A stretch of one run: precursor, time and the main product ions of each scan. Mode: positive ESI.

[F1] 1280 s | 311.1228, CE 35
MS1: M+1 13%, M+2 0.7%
136.024(45)
137.101(36)
164.981(172)
166.022(134)
182.005(1000)
183.001(833)
249.202(24)
294.143(68)
295.159(127)

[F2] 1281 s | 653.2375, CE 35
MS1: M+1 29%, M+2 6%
292.732(74)
311.256(1000)
426.143(489)
491.446(105)
635.235(149)
637.080(237)
642.653(39)

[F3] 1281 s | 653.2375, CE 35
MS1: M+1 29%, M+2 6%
223.101(368)
311.038(572)
312.244(304)
348.228(221)
365.686(270)
555.925(270)
603.803(1000)

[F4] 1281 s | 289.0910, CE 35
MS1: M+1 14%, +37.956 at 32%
126.979(1000)
266.721(29)
271.249(119)

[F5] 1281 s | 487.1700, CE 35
163.003(113)
270.934(46)
289.119(71)
295.147(40)
311.388(63)
324.808(1000)
337.168(37)
377.888(33)
422.753(58)
428.206(109)
428.892(43)
442.867(151)
451.201(37)
456.115(46)
468.980(67)
476.876(125)

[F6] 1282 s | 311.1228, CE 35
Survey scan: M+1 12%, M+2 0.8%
136.023(53)
137.022(28)
164.975(168)
166.065(111)
182.023(1000)
182.977(780)
249.063(21)
294.136(64)
295.181(86)

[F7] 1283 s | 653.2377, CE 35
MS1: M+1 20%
492.001(262)
495.354(326)
504.311(110)
527.010(171)
547.049(1000)
602.795(478)
618.435(244)
636.347(513)
641.387(429)

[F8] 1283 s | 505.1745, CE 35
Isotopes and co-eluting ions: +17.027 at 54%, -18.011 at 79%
244.042(156)
313.122(141)
319.279(116)
324.053(49)
324.864(482)
343.192(253)
376.277(1000)
458.845(239)
463.756(265)
468.806(44)
471.225(58)

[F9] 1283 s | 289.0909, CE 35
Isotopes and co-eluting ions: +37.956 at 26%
126.946(1000)
171.030(27)
226.940(42)
271.198(62)

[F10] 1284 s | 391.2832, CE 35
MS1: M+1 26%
149.000(1000)
149.976(281)
166.976(769)
167.920(494)
193.232(117)
245.240(31)
260.773(388)
262.942(137)
269.321(54)
271.810(66)
279.206(586)
280.094(628)
287.919(169)
288.977(583)
302.074(83)
325.146(48)
333.151(141)
338.413(83)
342.372(92)
346.037(63)
347.227(98)
350.038(45)
355.910(164)
361.140(163)
373.154(79)
374.111(235)
375.092(216)
385.030(272)

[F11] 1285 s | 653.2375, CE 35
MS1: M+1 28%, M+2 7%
312.273(657)
336.737(489)
492.258(936)
565.349(1000)
636.287(662)

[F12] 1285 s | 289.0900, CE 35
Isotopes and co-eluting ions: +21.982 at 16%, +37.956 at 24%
126.932(1000)
214.082(42)
224.993(20)
270.926(119)

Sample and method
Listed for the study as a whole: food metagenome, blank sample
Mass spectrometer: LTQ-FT (Thermo Fisher Scientific)
Sample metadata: organism: food metagenome; food: Tofu
Data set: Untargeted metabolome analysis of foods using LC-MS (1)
